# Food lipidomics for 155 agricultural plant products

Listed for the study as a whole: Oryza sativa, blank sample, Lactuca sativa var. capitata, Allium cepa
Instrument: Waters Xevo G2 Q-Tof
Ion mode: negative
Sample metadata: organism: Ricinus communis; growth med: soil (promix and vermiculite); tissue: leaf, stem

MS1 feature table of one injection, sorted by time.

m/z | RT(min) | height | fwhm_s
305.9404 | 0.05 | 2.5e2 | 3
182.9181 | 0.05 | 2.0e2 | 2
164.8354 | 0.06 | 2.8e2 | 3
124.0504 | 0.06 | 2.3e2 | 3
252.9919 | 0.06 | 4.0e2 | 2
127.8677 | 0.07 | 3.2e2 | 4
182.9561 | 0.07 | 3.0e2 | 2
132.8734 | 0.07 | 2.7e2 | 1
341.0535 | 0.08 | 2.8e2 | 4
189.8557 | 0.08 | 2.6e2 | 4
168.8821 | 0.08 | 2.7e2 | 2
130.0366 | 0.08 | 2.1e2 | 2
303.9400 | 0.09 | 5.6e2 | 2
100.9316 | 0.09 | 4.9e2 | 1
134.8661 | 0.09 | 3.5e2 | 2
130.0419 | 0.09 | 2.6e2 | 3
295.0465 | 0.09 | 2.5e2 | 3
210.9538 | 0.10 | 5.8e2 | 1
324.7115 | 0.10 | 2.6e2 | 2
178.9742 | 0.10 | 6.3e2 | 1
189.8599 | 0.11 | 5.2e2 | 4
261.8920 | 0.11 | 4.3e2 | 2
125.8739 | 0.11 | 3.7e2 | 2
255.8239 | 0.12 | 5.4e2 | 2
102.9473 | 0.12 | 3.1e2 | 1
144.8740 | 0.12 | 2.3e2 | 3
297.8669 | 0.12 | 2.2e2 | 1
305.9358 | 0.12 | 2.1e2 | 2
179.8388 | 0.12 | 4.1e2 | 2
207.8348 | 0.12 | 3.8e2 | 1
132.8653 | 0.12 | 2.3e2 | 2
107.0239 | 0.13 | 2.3e2 | 2
199.8035 | 0.13 | 5.6e2 | 6
299.8666 | 0.13 | 5.2e2 | 2
341.0448 | 0.13 | 3.5e2 | 1
295.0404 | 0.14 | 3.4e2 | 2
134.8617 | 0.14 | 2.7e2 | 1
121.0374 | 0.14 | 2.2e2 | 2
322.7150 | 0.14 | 7.9e2 | 2
263.8874 | 0.14 | 3.6e2 | 2
100.9344 | 0.14 | 2.4e2 | 3
127.8715 | 0.15 | 3.8e2 | 2
141.8642 | 0.15 | 3.5e2 | 2
257.8206 | 0.15 | 3.4e2 | 2
142.8786 | 0.15 | 2.2e2 | 2
252.9907 | 0.16 | 2.6e2 | 3
341.0489 | 0.16 | 2.0e2 | 2
305.9405 | 0.16 | 3.8e2 | 3
125.8719 | 0.17 | 4.0e2 | 5
143.8640 | 0.17 | 3.3e2 | 3
134.9857 | 0.17 | 2.5e2 | 1
201.8034 | 0.17 | 2.2e2 | 2
303.9386 | 0.17 | 5.5e2 | 3
206.9721 | 0.17 | 5.2e2 | 2
199.8068 | 0.17 | 5.0e2 | 2
123.0565 | 0.18 | 2.0e2 | 2
210.9497 | 0.18 | 6.6e2 | 5
134.8638 | 0.18 | 2.5e2 | 3
295.0463 | 0.18 | 2.4e2 | 3
223.8430 | 0.19 | 5.5e2 | 2
297.8703 | 0.19 | 2.2e2 | 3
214.8803 | 0.19 | 2.4e2 | 3
205.8439 | 0.19 | 1.9e2 | 1
255.8227 | 0.20 | 6.0e2 | 2
187.8605 | 0.20 | 4.3e2 | 2
257.8133 | 0.21 | 6.9e2 | 1
299.0003 | 0.21 | 1.9e2 | 2
178.9781 | 0.21 | 3.7e2 | 13
1127.0992 | 0.23 | 4.2e2 | 10
949.0697 | 0.26 | 6.3e2 | 8
469.0493 | 0.26 | 6.2e2 | 7
437.0296 | 0.26 | 4.2e2 | 10
1009.1192 | 0.26 | 2.3e2 | 9
647.0536 | 0.30 | 7.9e2 | 9
144.8808 | 0.30 | 3.7e2 | 10
191.0188 | 0.34 | 8.4e2 | 10
995.1024 | 0.34 | 7.3e2 | 10
133.0136 | 0.34 | 5.8e2 | 10
649.0679 | 0.34 | 5.7e2 | 8
801.0806 | 0.34 | 5.6e2 | 10
951.0789 | 0.34 | 4.9e2 | 10
425.2299 | 0.37 | 5.7e2 | 7
486.2186 | 0.40 | 4.0e2 | 5
456.0263 | 0.40 | 3.3e2 | 4
102.9484 | 0.40 | 8.1e2 | 3
470.2360 | 0.40 | 5.2e2 | 5
206.9703 | 0.40 | 5.2e2 | 3
142.8842 | 0.40 | 3.8e2 | 6
728.2454 | 0.40 | 3.4e2 | 4
132.8665 | 0.41 | 4.3e2 | 2
136.8620 | 0.41 | 2.6e2 | 2
457.1655 | 0.42 | 7.7e2 | 3
180.9233 | 0.42 | 5.3e2 | 2
146.9392 | 0.42 | 4.8e2 | 2
322.7172 | 0.42 | 4.0e2 | 4
341.0500 | 0.42 | 2.4e2 | 3
210.9478 | 0.42 | 6.2e2 | 3
647.0402 | 0.42 | 2.5e2 | 3
727.2411 | 0.43 | 7.4e2 | 11
459.2038 | 0.43 | 5.0e2 | 1
162.9787 | 0.43 | 2.6e2 | 3
465.0253 | 0.43 | 4.8e2 | 3
182.8343 | 0.43 | 2.0e2 | 5
673.3368 | 0.43 | 2.2e2 | 2
331.0608 | 0.44 | 4.0e2 | 2
134.9829 | 0.44 | 2.8e2 | 2
951.0716 | 0.45 | 3.7e2 | 3
483.2455 | 0.45 | 2.7e2 | 2
665.0661 | 0.45 | 2.0e2 | 3
785.0856 | 0.45 | 7.3e2 | 4
629.0407 | 0.45 | 3.0e2 | 2
789.1052 | 0.46 | 5.2e2 | 4
183.0976 | 0.46 | 3.4e2 | 2
649.0750 | 0.46 | 2.9e2 | 2
183.0320 | 0.46 | 4.8e2 | 2
995.0935 | 0.46 | 2.6e2 | 2
783.0654 | 0.46 | 5.0e2 | 3
799.0665 | 0.46 | 3.2e2 | 2
601.0448 | 0.46 | 2.6e2 | 3
681.0602 | 0.47 | 2.0e2 | 3
993.0869 | 0.47 | 3.3e2 | 2
485.0867 | 0.47 | 2.2e2 | 3
632.0678 | 0.48 | 4.3e2 | 2
166.9978 | 0.48 | 3.1e2 | 2
610.1433 | 0.48 | 2.8e2 | 4
786.0889 | 0.48 | 3.9e2 | 2
977.0871 | 0.48 | 7.4e2 | 5
541.0265 | 0.48 | 2.1e2 | 2
647.0616 | 0.49 | 4.2e2 | 3
227.1235 | 0.49 | 2.3e2 | 2
995.1081 | 0.49 | 3.4e2 | 2
631.0629 | 0.50 | 8.8e2 | 7
109.0379 | 0.50 | 6.6e2 | 2
100.9341 | 0.50 | 2.1e2 | 2
325.0234 | 0.50 | 2.1e2 | 3
979.1122 | 0.50 | 8.5e2 | 5
317.0447 | 0.50 | 5.5e2 | 2
479.0429 | 0.50 | 3.3e2 | 2
786.1005 | 0.50 | 2.2e2 | 2
788.1078 | 0.51 | 7.4e2 | 2
132.8676 | 0.51 | 2.4e2 | 3
629.0394 | 0.51 | 4.3e2 | 3
733.0664 | 0.51 | 3.6e2 | 3
142.8830 | 0.51 | 2.9e2 | 4
995.0885 | 0.51 | 2.4e2 | 1
481.0610 | 0.52 | 5.8e2 | 3
484.0840 | 0.52 | 5.8e2 | 4
452.0252 | 0.52 | 3.2e2 | 2
183.0301 | 0.52 | 5.3e2 | 2
649.0678 | 0.52 | 4.0e2 | 3
182.8356 | 0.52 | 2.4e2 | 3
637.0920 | 0.53 | 3.7e2 | 4
804.1164 | 0.53 | 2.9e2 | 2
324.7110 | 0.53 | 2.2e2 | 4
463.0944 | 0.54 | 7.2e2 | 2
320.7193 | 0.54 | 5.7e2 | 2
951.0891 | 0.54 | 4.3e2 | 4
178.9759 | 0.54 | 4.6e2 | 1
144.8811 | 0.54 | 4.0e2 | 2
949.0626 | 0.54 | 2.7e2 | 2
191.0149 | 0.54 | 3.5e2 | 2
753.0474 | 0.55 | 2.8e2 | 2
317.0470 | 0.55 | 2.3e2 | 2
299.0031 | 0.55 | 2.3e2 | 2
239.0675 | 0.55 | 2.2e2 | 1
393.0493 | 0.56 | 4.1e2 | 2
331.0644 | 0.56 | 3.7e2 | 1
169.0116 | 0.56 | 3.6e2 | 2
182.9540 | 0.56 | 3.0e2 | 4
801.0800 | 0.56 | 3.5e2 | 4
978.1069 | 0.57 | 3.0e2 | 2
786.0929 | 0.57 | 2.4e2 | 3
322.7142 | 0.57 | 7.1e2 | 2
977.0780 | 0.57 | 5.7e2 | 2
295.0408 | 0.57 | 3.4e2 | 2
931.0679 | 0.57 | 2.6e2 | 2
979.0740 | 0.57 | 6.1e2 | 2
995.0938 | 0.57 | 2.2e2 | 2
951.0719 | 0.58 | 4.2e2 | 5
134.0367 | 0.58 | 3.1e2 | 3
789.0907 | 0.58 | 2.6e2 | 3
785.0975 | 0.59 | 7.8e2 | 4
484.0802 | 0.59 | 6.4e2 | 2
182.8377 | 0.59 | 1.9e2 | 2
178.9730 | 0.59 | 4.1e2 | 1
109.0422 | 0.60 | 5.2e2 | 2
132.8672 | 0.60 | 2.7e2 | 2
799.0598 | 0.60 | 3.7e2 | 2
649.0774 | 0.60 | 2.6e2 | 2
206.9733 | 0.61 | 3.3e2 | 2
952.0719 | 0.61 | 2.0e2 | 3
634.0772 | 0.61 | 3.7e2 | 1
629.0405 | 0.61 | 1.9e2 | 1
116.0245 | 0.62 | 2.1e2 | 2
320.7118 | 0.62 | 6.8e2 | 2
949.0426 | 0.62 | 2.7e2 | 2
609.1403 | 0.62 | 3.9e2 | 2
121.0405 | 0.64 | 3.7e2 | 3
162.8365 | 0.64 | 3.4e2 | 2
144.8797 | 0.64 | 4.5e2 | 3
